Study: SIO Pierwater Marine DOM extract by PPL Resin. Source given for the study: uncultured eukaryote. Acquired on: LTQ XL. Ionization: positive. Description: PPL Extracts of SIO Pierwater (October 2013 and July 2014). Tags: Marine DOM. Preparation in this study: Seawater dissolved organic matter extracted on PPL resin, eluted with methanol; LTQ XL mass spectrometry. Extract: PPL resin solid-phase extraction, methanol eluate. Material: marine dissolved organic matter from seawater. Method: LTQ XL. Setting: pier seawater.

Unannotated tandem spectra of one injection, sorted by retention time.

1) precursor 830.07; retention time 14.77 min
701.433	13
755.552	13
769.570	19
785.497	23
786.451	16
793.448	14
797.469	100
798.448	45
811.456	58
812.502	28

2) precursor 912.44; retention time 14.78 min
837.589	15
838.558	14
851.536	16
867.765	25
868.671	12
875.666	14
879.630	100
880.579	49
893.598	51
894.613	50

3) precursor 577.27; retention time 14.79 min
449.179	12
501.387	9
503.299	22
515.222	21
517.385	31
533.364	35
544.525	25
545.421	100
558.492	19
559.379	69

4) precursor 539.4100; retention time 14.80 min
451.294	10
465.321	18
477.286	10
479.318	35
489.302	10
495.418	28
503.388	10
507.275	100
508.339	10
521.383	70

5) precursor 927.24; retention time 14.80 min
799.579	16
852.503	17
864.459	18
882.576	29
883.521	26
891.662	22
894.496	100
895.581	64
908.526	69
909.563	60

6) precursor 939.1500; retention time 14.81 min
810.507	19
811.553	17
864.585	16
865.528	18
894.657	27
895.519	25
906.559	100
907.565	95
920.619	75
921.660	52

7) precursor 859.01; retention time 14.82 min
785.498	17
798.530	21
799.616	20
814.646	36
815.573	27
822.570	21
826.461	100
827.473	75
840.479	77
841.477	53

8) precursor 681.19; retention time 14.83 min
607.393	16
619.466	13
621.399	24
636.537	18
637.448	28
645.473	13
648.420	60
649.373	100
662.425	56
663.388	60

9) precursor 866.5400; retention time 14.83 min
738.439	16
764.432	12
792.627	16
793.604	12
806.406	18
822.454	39
830.636	15
834.416	100
835.482	16
848.520	81

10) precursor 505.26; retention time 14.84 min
417.369	11
429.143	11
431.343	18
443.339	17
445.284	31
461.226	46
472.499	16
473.398	100
486.589	17
487.326	64

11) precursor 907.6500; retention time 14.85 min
779.486	12
833.529	17
845.451	12
847.553	14
863.498	21
871.642	15
875.533	100
876.482	11
889.592	52
890.630	10

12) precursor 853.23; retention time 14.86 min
725.488	14
792.438	19
793.518	17
808.636	22
809.512	23
816.524	16
820.476	100
821.469	84
834.562	72
835.535	51

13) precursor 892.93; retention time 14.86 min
764.510	18
765.492	18
833.525	13
848.701	26
849.651	18
856.447	19
860.449	100
861.530	78
874.553	67
875.533	43

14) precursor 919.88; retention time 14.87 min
791.603	19
845.505	17
857.510	13
859.526	22
875.589	25
883.516	15
887.556	100
888.515	21
901.551	58
902.573	21

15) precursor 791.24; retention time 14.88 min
717.468	19
729.557	14
731.526	32
746.542	33
747.413	33
754.608	16
758.505	100
759.466	83
772.480	62
773.487	73

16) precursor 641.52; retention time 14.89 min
513.367	12
567.364	15
579.407	13
581.407	20
597.400	32
605.354	15
609.358	100
610.362	9
611.514	8
623.387	64

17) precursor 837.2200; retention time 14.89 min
763.478	22
775.462	21
776.547	17
777.536	21
792.577	30
793.526	33
804.578	83
805.531	100
818.524	76
819.490	62

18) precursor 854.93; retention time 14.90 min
780.524	17
794.525	20
810.007	12
810.652	25
811.675	16
818.618	10
822.490	100
823.565	53
836.510	61
837.539	44

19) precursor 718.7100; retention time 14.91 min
645.446	17
657.447	15
659.492	23
674.457	22
675.474	24
682.478	17
686.381	100
687.420	84
700.437	59
701.428	54

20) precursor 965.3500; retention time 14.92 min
561.377	22
687.372	35
691.318	29
817.420	44
920.582	27
921.568	28
932.588	100
933.607	79
946.526	85
947.667	58

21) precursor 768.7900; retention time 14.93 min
694.499	16
695.450	17
708.477	22
724.445	24
725.515	22
732.273	22
736.409	100
737.465	46
750.462	70
751.481	38

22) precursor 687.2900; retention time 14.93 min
613.384	21
626.569	15
627.432	23
642.497	19
643.427	40
651.433	19
654.383	66
655.384	100
668.414	46
669.409	67

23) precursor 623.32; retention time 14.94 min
547.388	10
549.434	27
561.427	12
563.450	28
573.410	9
579.472	33
590.750	20
591.399	100
604.728	12
605.377	72

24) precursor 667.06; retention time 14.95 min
605.422	15
607.446	23
622.400	18
623.458	31
630.430	11
631.380	14
634.354	81
635.359	100
648.351	56
649.375	65

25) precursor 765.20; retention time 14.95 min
691.518	15
703.452	15
705.581	17
720.531	15
721.484	28
729.625	18
732.485	70
733.460	100
746.478	46
747.403	55

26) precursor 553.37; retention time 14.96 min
465.367	8
477.438	7
479.363	25
491.305	15
493.357	37
509.287	28
517.420	7
521.300	100
534.723	14
535.330	59

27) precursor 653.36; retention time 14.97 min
525.469	12
579.454	15
591.481	11
593.417	26
609.413	30
617.420	14
620.322	32
621.378	100
634.386	26
635.403	64

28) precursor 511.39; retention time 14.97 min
407.414	11
423.425	11
437.367	33
449.298	13
451.299	50
467.389	28
475.405	10
479.312	100
481.420	10
493.349	53

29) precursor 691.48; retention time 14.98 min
617.416	15
629.308	18
631.361	21
647.449	36
658.527	23
659.396	100
660.390	20
672.585	23
673.433	65
674.500	15

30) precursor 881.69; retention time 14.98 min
735.414	12
738.558	19
753.482	13
807.459	14
821.424	25
837.531	28
845.464	17
849.467	100
863.541	65
864.549	13

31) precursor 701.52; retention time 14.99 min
573.390	15
641.457	19
657.445	36
665.427	18
668.672	18
669.461	100
670.487	15
682.673	16
683.503	82
684.547	17

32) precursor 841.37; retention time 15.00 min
766.825	11
767.602	13
779.490	10
781.448	19
797.561	33
808.588	31
809.494	100
811.565	11
822.811	32
823.545	56
